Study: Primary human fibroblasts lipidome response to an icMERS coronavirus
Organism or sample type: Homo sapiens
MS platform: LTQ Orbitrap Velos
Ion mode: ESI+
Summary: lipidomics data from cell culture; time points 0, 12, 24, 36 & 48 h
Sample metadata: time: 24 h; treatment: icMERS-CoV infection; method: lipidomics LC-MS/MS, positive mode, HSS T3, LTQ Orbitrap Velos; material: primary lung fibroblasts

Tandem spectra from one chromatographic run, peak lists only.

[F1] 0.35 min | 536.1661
peak_mz	Abundance
149.045	48
167.054	10
221.082	11
223.063	9
248.312	7
281.051	100
299.061	95
300.350	7
326.959	9
341.018	13
344.977	23
359.026	12
415.037	48
451.527	7

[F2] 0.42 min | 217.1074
peak_mz	Abundance
86.079	6
88.983	13
97.011	20
99.108	8
111.043	8
130.072	5
147.039	10
155.067	54
157.115	6
158.024	13
158.945	16
173.183	100
199.107	71
200.137	10

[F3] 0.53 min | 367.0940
peak_mz	Abundance
175.187	6
181.063	5
195.171	6
251.252	5
264.887	10
275.021	4
283.091	4
304.292	7
307.291	8
309.057	100
323.082	9
325.275	5
340.142	37
342.224	6

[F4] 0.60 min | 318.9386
peak_mz	Abundance
137.045	6
151.163	18
199.042	5
201.192	3
223.040	4
227.992	6
242.130	8
244.935	3
246.945	12
248.231	3
259.052	22
277.246	7
301.020	100
302.014	12

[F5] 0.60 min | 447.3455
peak_mz	Abundance
141.162	54
289.190	72
307.183	24
361.028	11
363.140	16
370.338	11
384.278	17
401.215	12
403.163	19
429.139	45
430.221	18
431.188	100
438.130	15
438.943	15

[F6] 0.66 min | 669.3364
peak_mz	Abundance
151.128	23
276.047	16
295.264	14
296.012	13
340.101	35
451.018	19
539.089	28
544.972	11
603.018	22
608.360	21
626.301	16
649.087	39
651.289	100
652.325	36

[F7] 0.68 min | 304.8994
peak_mz	Abundance
137.062	28
176.976	13
193.215	9
215.120	16
219.907	15
220.947	9
235.100	21
242.989	17
244.976	85
259.203	13
262.080	16
273.227	15
287.085	100
287.949	35

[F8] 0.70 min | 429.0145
peak_mz	Abundance
208.950	17
269.197	17
270.183	26
318.942	95
341.122	100
343.965	15
359.086	32
369.107	15
370.988	34
385.083	13
385.895	13
402.021	27
411.250	40
411.918	20

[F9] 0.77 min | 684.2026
peak_mz	Abundance
221.147	6
341.084	13
355.281	16
360.256	3
429.167	100
430.456	3
567.989	3
596.808	13
600.129	3
625.015	3
626.140	8
654.106	3
665.772	10
667.375	3

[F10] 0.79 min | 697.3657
peak_mz	Abundance
323.294	22
340.007	7
409.261	12
492.221	7
507.322	16
576.209	10
597.949	6
604.397	9
628.623	9
650.348	9
660.847	18
678.829	34
680.306	100
688.916	24

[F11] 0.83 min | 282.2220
peak_mz	Abundance
110.977	6
125.062	6
152.124	9
162.193	6
218.978	17
223.202	12
236.186	10
239.071	18
240.235	5
241.245	5
247.043	12
250.771	8
264.133	100
265.139	52

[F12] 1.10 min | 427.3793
peak_mz	Abundance
110.975	5
128.900	6
141.108	4
185.062	7
269.191	100
287.184	21
297.266	7
311.285	5
315.292	14
343.067	4
367.104	5
409.270	10
410.181	5
418.294	5

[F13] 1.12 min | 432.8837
peak_mz	Abundance
209.089	24
211.018	11
287.201	8
318.855	22
320.941	100
322.991	45
344.084	9
345.350	11
369.363	10
373.016	30
388.234	10
415.148	98
416.165	18
418.734	11

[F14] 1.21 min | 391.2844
peak_mz	Abundance
71.098	16
113.070	33
148.945	100
167.011	21
261.232	9
279.096	100
301.054	3
306.170	2
322.783	2
328.887	6
333.272	3
347.090	5
373.113	5
374.250	7

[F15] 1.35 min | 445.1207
peak_mz	Abundance
205.989	2
362.925	3
384.999	6
385.878	2
400.891	5
404.454	3
409.174	3
415.068	3
417.002	2
423.148	3
427.168	19
427.993	12
429.206	100

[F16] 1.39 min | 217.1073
peak_mz	Abundance
110.939	7
147.090	6
155.004	100
157.160	10
157.938	23
173.066	71
174.204	14
183.050	8
189.193	6
199.095	57

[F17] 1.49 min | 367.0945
peak_mz	Abundance
223.150	6
249.109	5
269.010	4
282.045	5
285.199	4
296.338	4
297.309	5
307.279	8
309.028	100
322.950	17
337.038	7
340.164	50
349.163	30
350.046	12

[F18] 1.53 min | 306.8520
peak_mz	Abundance
141.131	11
165.117	14
172.086	32
177.156	19
205.144	16
210.109	19
217.213	14
247.054	33
248.158	20
260.135	19
261.281	17
262.192	33
271.241	18
289.172	100

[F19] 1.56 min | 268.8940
peak_mz	Abundance
99.955	5
123.013	6
135.152	11
141.044	9
163.179	6
169.000	5
179.051	3
181.133	7
188.044	4
189.115	11
211.114	9
213.185	15
251.146	100
252.069	5

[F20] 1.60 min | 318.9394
peak_mz	Abundance
111.072	3
123.135	8
188.085	10
220.914	4
232.060	4
253.064	5
255.997	3
259.181	12
277.112	5
278.006	3
283.272	5
301.116	100
302.195	16
310.792	6

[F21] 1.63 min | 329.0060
peak_mz	Abundance
113.087	3
136.925	3
170.896	3
174.974	6
176.909	15
187.121	4
208.972	6
239.242	3
251.094	62
252.984	100
255.102	4
268.931	12
295.213	2
311.109	20

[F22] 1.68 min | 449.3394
peak_mz	Abundance
124.029	23
249.247	23
328.884	26
364.983	19
367.184	19
368.248	18
377.000	16
389.113	21
396.372	32
405.011	89
414.411	21
431.104	100
432.709	18
433.383	91

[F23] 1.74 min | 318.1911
peak_mz	Abundance
157.083	5
217.092	4
230.009	11
234.031	5
242.025	4
244.219	5
258.106	14
265.079	4
273.131	12
275.836	5
283.033	6
300.013	50
301.015	100
302.169	6

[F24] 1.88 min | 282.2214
peak_mz	Abundance
153.009	49
212.054	11
222.013	39
223.217	91
224.100	28
226.188	24
237.141	100
237.977	45
240.294	43
241.106	16
255.028	61

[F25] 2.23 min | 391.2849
peak_mz	Abundance
71.097	12
113.033	30
148.955	100
167.049	19
261.065	16
279.173	89
305.233	2
373.294	7
374.303	3

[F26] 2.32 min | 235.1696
peak_mz	Abundance
99.024	15
122.058	10
125.007	6
128.911	15
137.152	13
147.100	9
149.154	5
179.042	22
193.135	9
217.169	100
218.039	7

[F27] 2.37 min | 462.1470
peak_mz	Abundance
261.136	4
317.018	3
343.390	3
399.112	5
402.148	12
403.018	4
406.223	3
418.019	3
418.969	2
419.857	2
432.283	4
444.161	20
445.177	100
454.310	5

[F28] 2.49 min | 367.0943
peak_mz	Abundance
116.998	6
125.142	5
142.830	4
175.077	5
269.040	5
285.151	4
307.190	7
308.317	8
309.088	100
331.338	7
335.170	4
340.151	38
349.263	42
350.271	4

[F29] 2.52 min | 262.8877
peak_mz	Abundance
101.969	5
107.080	8
113.008	8
123.026	7
132.118	45
142.968	21
164.989	100
181.090	43
203.219	11
205.203	15
207.109	6
217.193	13
227.237	6
245.159	70

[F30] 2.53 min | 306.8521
peak_mz	Abundance
96.874	11
137.150	5
138.058	17
151.158	10
167.192	11
185.199	8
195.203	36
231.230	38
232.195	8
247.226	23
263.977	9
279.002	10
289.297	100
290.182	12

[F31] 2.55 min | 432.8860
peak_mz	Abundance
123.052	13
313.178	26
321.062	51
322.999	41
334.991	10
344.178	7
346.762	10
353.047	7
374.144	11
387.245	15
389.026	15
414.112	19
415.284	100
416.330	16

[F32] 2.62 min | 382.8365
peak_mz	Abundance
111.859	6
164.920	100
194.923	7
239.119	10
247.236	6
257.130	14
280.705	6
284.871	20
292.936	7
301.118	11
327.077	9

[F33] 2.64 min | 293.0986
peak_mz	Abundance
101.044	13
149.012	50
160.097	100
176.033	14
217.097	17
230.269	14
232.818	19
247.120	47
247.934	15
249.157	25
257.278	18
261.263	16
275.140	79
276.126	19

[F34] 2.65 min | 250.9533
peak_mz	Abundance
117.108	10
121.127	7
149.187	10
175.043	17
183.002	6
191.136	10
195.181	9
205.141	28
207.140	18
209.097	8
215.170	16
219.180	8
223.151	7
233.198	100

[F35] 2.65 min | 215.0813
peak_mz	Abundance
155.071	59
156.066	100
169.084	82
187.112	59
202.034	50

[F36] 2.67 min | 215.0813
peak_mz	Abundance
129.136	3
141.032	4
150.922	5
155.062	21
156.101	3
159.153	6
169.010	10
170.113	6
171.205	8
179.048	8
183.236	7
187.173	4
197.139	100
198.185	13

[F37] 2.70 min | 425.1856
peak_mz	Abundance
91.990	5
106.074	8
108.116	5
158.190	6
160.043	100
196.860	6
208.096	9
217.064	16
335.106	32
367.131	35
397.855	7

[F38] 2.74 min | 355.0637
peak_mz	Abundance
261.007	100
261.988	3
309.329	2
311.089	3
319.204	2
337.258	11

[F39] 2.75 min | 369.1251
peak_mz	Abundance
113.966	3
116.026	3
159.987	52
160.965	37
161.944	100
208.021	22
209.029	9
210.024	6
232.990	2
234.045	7
336.135	9
337.106	24
351.193	2

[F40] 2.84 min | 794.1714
peak_mz	Abundance
350.075	23
354.047	3
427.837	12
429.044	100
544.021	5
588.056	24
625.248	3
642.386	4
646.088	3
716.240	14
717.752	5
720.176	59
749.444	6
776.711	5

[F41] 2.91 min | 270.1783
peak_mz	Abundance
136.062	100
137.065	31
138.068	11
166.167	4
210.157	9
252.168	3
270.178	8

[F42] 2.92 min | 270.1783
peak_mz	Abundance
136.016	20
137.079	12
138.047	5
178.214	4
182.186	5
188.183	3
190.246	9
206.175	13
208.195	7
210.160	11
224.165	14
234.171	41
252.185	100
253.133	5

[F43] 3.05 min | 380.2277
peak_mz	Abundance
97.072	14
101.004	11
111.035	12
113.055	14
115.039	10
149.034	13
171.163	14
278.096	10
306.222	32
317.112	34
335.009	32
362.271	100
363.377	50
371.303	11

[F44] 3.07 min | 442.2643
peak_mz	Abundance
99.016	6
110.984	4
123.054	5
337.295	5
345.296	4
368.177	29
379.246	24
397.194	36
406.315	7
407.174	5
410.268	7
424.245	100
425.342	36
433.707	9

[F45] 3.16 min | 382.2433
peak_mz	Abundance
97.090	7
99.030	5
101.063	5
131.001	9
269.160	5
294.304	6
308.282	19
319.292	12
336.179	7
337.324	13
346.336	5
350.248	5
364.268	100
365.222	8

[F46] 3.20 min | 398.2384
peak_mz	Abundance
213.112	9
257.173	21
279.226	11
295.090	15
310.320	10
329.269	13
335.262	67
340.184	14
353.202	100
362.280	15
363.165	57
366.170	13
380.221	70
381.266	50

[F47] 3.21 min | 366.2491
peak_mz	Abundance
97.128	10
101.134	9
115.015	6
123.117	16
159.955	100
169.006	6
181.024	17
208.103	25
232.127	5
287.330	8
303.175	62
335.239	18
348.388	33
349.262	9

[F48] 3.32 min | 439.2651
peak_mz	Abundance
193.164	18
221.151	15
251.128	25
267.150	17
281.296	13
307.163	17
309.277	14
351.282	16
357.131	100
365.272	25
379.303	49
380.845	51
395.260	21
410.144	20

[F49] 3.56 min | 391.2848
peak_mz	Abundance
113.128	33
148.986	100
167.044	18
169.130	4
243.033	2
261.198	17
279.235	81
348.148	3
349.234	3
373.125	4

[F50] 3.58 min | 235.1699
peak_mz	Abundance
105.092	4
113.087	4
117.966	6
137.032	11
152.846	9
171.101	4
178.142	8
179.122	38
180.089	3
189.220	5
193.206	15
217.009	62
218.230	19
219.125	100

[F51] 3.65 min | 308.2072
peak_mz	Abundance
101.030	6
140.178	9
157.025	6
159.094	7
180.129	10
234.098	8
245.192	55
246.172	15
250.146	14
263.232	36
273.117	15
290.249	100
291.340	32
292.069	21

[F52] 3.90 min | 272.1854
peak_mz	Abundance
94.861	35
138.055	35
140.106	45
147.917	33
212.128	37
226.160	100
254.177	37

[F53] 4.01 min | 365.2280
peak_mz	Abundance
133.007	10
138.079	9
156.135	18
230.146	12
268.184	9
291.234	13
301.288	32
302.239	24
307.108	20
323.250	10
333.247	10
347.340	100
348.363	22
356.149	20

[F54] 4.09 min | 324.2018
peak_mz	Abundance
151.923	17
223.178	13
234.123	13
237.160	51
251.304	16
261.238	15
265.212	23
267.199	21
279.253	53
288.307	16
289.217	36
296.175	12
306.185	100
307.255	46

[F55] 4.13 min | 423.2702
peak_mz	Abundance
205.156	14
240.260	13
305.189	13
329.330	19
341.170	15
342.195	26
347.392	37
360.317	31
365.319	39
378.330	19
391.271	14
405.359	100
406.312	39
414.909	22

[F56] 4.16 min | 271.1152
peak_mz	Abundance
113.065	39
123.038	12
125.044	9
137.026	22
138.987	14
156.059	13
170.030	9
171.063	32
183.044	9
197.030	100
225.121	44
239.118	11
253.106	38
254.235	11

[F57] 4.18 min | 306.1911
peak_mz	Abundance
123.085	13
135.124	21
169.179	50
186.970	100
197.150	12
232.217	23
243.203	55
246.143	20
261.032	56
262.067	15
271.192	27
274.169	23
288.244	68
289.260	63

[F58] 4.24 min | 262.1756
peak_mz	Abundance
109.136	3
127.110	4
128.106	2
128.999	4
174.203	4
186.101	5
190.057	4
209.118	6
217.121	100
227.208	19
231.196	3
235.234	6
244.238	12
245.230	58

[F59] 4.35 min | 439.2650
peak_mz	Abundance
192.992	15
251.169	22
283.335	23
299.223	15
307.322	18
318.191	15
351.285	19
363.292	33
379.264	47
381.288	41
383.236	51
393.962	18
421.320	100
422.289	19

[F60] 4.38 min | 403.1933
peak_mz	Abundance
123.041	57
137.057	51
139.073	10
181.084	38
183.063	24
195.099	36
197.078	72
197.114	18
211.094	26
255.120	73
255.157	11
271.115	25
329.158	54
403.197	100

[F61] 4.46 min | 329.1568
peak_mz	Abundance
122.978	7
136.936	19
138.061	5
139.007	7
181.037	12
183.020	25
195.103	9
197.064	47
239.062	6
251.009	5
252.994	13
255.082	100
269.155	15
311.126	11

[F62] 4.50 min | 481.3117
peak_mz	Abundance
122.958	18
156.948	51
181.045	10
351.181	8
361.295	18
368.700	12
369.315	69
387.262	58
405.300	100
407.349	7
421.481	10
423.328	46
436.392	12
463.377	36

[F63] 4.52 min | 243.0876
peak_mz	Abundance
113.095	7
138.143	12
155.050	4
168.107	6
169.210	5
179.133	7
183.189	100
185.120	12
197.175	5
205.115	6
208.184	5
225.176	80
226.236	98
226.963	7

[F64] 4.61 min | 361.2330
peak_mz	Abundance
123.072	26
137.089	40
197.148	89
211.155	36
213.105	67
229.197	44
255.181	30
269.256	67
271.114	40
287.191	100
298.284	50
315.264	24
316.315	50
327.235	37

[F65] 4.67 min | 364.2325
peak_mz	Abundance
99.021	13
111.083	25
112.999	55
123.013	13
167.133	19
169.185	10
187.162	12
276.182	12
290.255	47
301.244	19
319.224	32
329.191	12
346.244	100
347.226	19

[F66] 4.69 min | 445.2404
peak_mz	Abundance
123.054	9
136.931	17
181.076	30
195.110	60
239.146	17
253.193	62
255.111	18
311.278	46
313.249	25
371.296	100
385.390	20
387.404	9
427.377	11
429.125	57

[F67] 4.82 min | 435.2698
peak_mz	Abundance
226.941	11
287.220	14
305.142	8
322.939	30
333.241	9
334.302	18
351.290	100
359.153	10
361.142	10
372.328	21
375.265	19
389.263	92
390.287	24
417.320	42

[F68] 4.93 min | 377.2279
peak_mz	Abundance
123.070	23
181.099	28
195.132	20
256.230	34
271.158	27
272.228	21
280.310	25
296.301	35
314.267	100
317.360	20
331.263	27
332.281	50
359.337	94
369.104	23

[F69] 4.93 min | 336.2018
peak_mz	Abundance
111.049	28
193.179	30
252.290	25
282.761	24
286.157	28
336.201	100

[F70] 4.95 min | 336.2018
peak_mz	Abundance
99.077	12
101.014	16
123.125	10
139.154	11
201.063	11
206.184	10
235.219	22
261.261	15
262.317	62
273.168	55
276.283	16
278.288	15
291.205	18
318.345	100

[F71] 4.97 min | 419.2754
peak_mz	Abundance
127.157	37
195.080	48
211.094	33
255.200	45
271.304	39
335.208	65
345.321	81
356.332	31
361.356	40
363.234	71
373.239	42
374.350	82
401.286	100
402.248	61

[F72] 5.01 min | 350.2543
peak_mz	Abundance
164.093	24
178.010	28
201.125	26
291.983	23
292.202	100
298.042	24

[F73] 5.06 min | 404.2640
peak_mz	Abundance
170.140	13
285.186	12
290.160	15
291.208	13
303.184	12
304.208	81
308.252	14
331.271	27
342.316	37
347.291	22
349.191	20
360.244	26
387.368	100
388.346	35

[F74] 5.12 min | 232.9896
peak_mz	Abundance
123.071	6
135.059	31
149.104	11
170.997	45
175.138	8
177.171	10
187.136	16
189.133	21
191.134	28
197.079	6
203.038	6
205.134	100
215.167	61
218.273	4

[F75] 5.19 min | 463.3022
peak_mz	Abundance
255.223	10
305.164	46
335.051	15
343.244	15
345.199	12
389.378	21
400.330	21
403.311	24
405.303	63
409.781	11
418.310	20
419.367	15
445.314	78
446.262	100

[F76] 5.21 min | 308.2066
peak_mz	Abundance
97.042	9
99.049	7
101.119	13
135.079	27
149.004	8
155.141	13
237.010	7
250.149	10
251.208	12
263.117	31
273.190	32
276.269	10
290.231	55
291.233	100

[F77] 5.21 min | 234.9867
peak_mz	Abundance
109.005	58
113.060	2
128.953	6
135.020	15
149.060	5
170.997	57
172.000	2
172.994	55
179.070	3
189.090	3
189.128	3
217.086	12
217.122	2
234.986	100

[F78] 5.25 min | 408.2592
peak_mz	Abundance
95.109	15
97.075	22
99.027	14
111.034	11
113.064	18
123.101	20
157.119	15
278.234	19
329.329	12
334.408	19
345.200	68
363.333	54
390.356	100
391.364	33

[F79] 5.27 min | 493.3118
peak_mz	Abundance
267.262	15
303.288	13
365.256	16
366.094	16
373.271	17
418.437	17
419.292	13
430.293	24
433.242	44
435.379	56
449.002	29
475.384	100
476.440	19
484.489	20

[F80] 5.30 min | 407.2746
peak_mz	Abundance
88.077	55
304.197	24
305.191	100
320.235	19
333.299	11
334.309	13
349.257	21
362.389	22
363.142	20
371.252	14
372.269	11
375.265	14
389.295	89
390.282	33

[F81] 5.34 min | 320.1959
peak_mz	Abundance
99.134	10
115.101	8
125.016	9
163.097	6
195.141	8
207.169	9
227.144	8
237.114	12
246.202	11
275.188	9
285.165	13
302.188	63
303.188	50
320.200	100

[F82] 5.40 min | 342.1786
peak_mz	Abundance
172.162	9
183.045	11
267.283	13
269.231	10
278.281	11
279.263	20
282.170	11
282.982	10
289.258	9
297.246	100
312.282	14
324.301	71
325.253	17
326.324	10

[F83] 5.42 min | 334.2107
peak_mz	Abundance
97.123	5
101.110	5
153.026	4
183.146	5
209.044	6
232.214	5
250.055	7
251.149	41
253.288	8
260.194	10
275.146	5
293.195	10
316.259	100
317.272	13

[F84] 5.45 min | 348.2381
peak_mz	Abundance
101.067	19
179.224	14
195.125	16
197.020	45
230.289	12
267.137	15
269.063	12
285.312	12
303.071	27
304.136	12
306.275	21
313.195	19
330.242	100
331.309	39

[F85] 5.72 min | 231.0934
peak_mz	Abundance
117.054	12
133.083	14
135.005	10
149.020	38
156.155	36
169.189	14
175.033	100
184.184	15
185.090	16
187.195	25
203.154	89
213.220	71
214.126	16
216.176	10

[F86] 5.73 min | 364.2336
peak_mz	Abundance
99.877	7
103.937	6
224.836	6
247.869	6
268.754	7
275.856	6
280.166	9
291.962	6
292.202	61
304.202	17
331.197	6
346.248	100

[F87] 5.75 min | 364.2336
peak_mz	Abundance
95.103	5
167.150	4
251.185	5
262.190	7
280.229	10
292.289	39
301.208	14
307.240	7
319.323	9
320.254	39
346.224	100
347.081	9
348.031	6
355.785	4

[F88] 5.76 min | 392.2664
peak_mz	Abundance
149.023	7
150.027	3
289.202	27
290.205	19
292.202	100
307.213	60
308.216	54
334.215	3
373.260	15
374.263	26

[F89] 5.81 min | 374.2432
peak_mz	Abundance
255.271	16
273.220	17
290.091	16
291.208	100
293.260	27
295.312	16
300.276	32
311.288	97
314.321	17
318.383	25
329.318	68
339.313	22
356.313	63
357.260	92

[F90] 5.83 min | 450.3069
peak_mz	Abundance
123.036	8
141.118	8
372.383	6
374.347	7
386.368	7
387.431	16
390.377	9
391.337	13
392.358	100
394.265	5
405.337	23
415.402	11
432.364	44
433.382	17

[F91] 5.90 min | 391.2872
peak_mz	Abundance
71.093	3
113.075	9
148.947	22
166.985	5
261.126	4
279.162	23
289.208	35
307.267	17
333.301	3
346.309	3
373.334	100
374.317	8
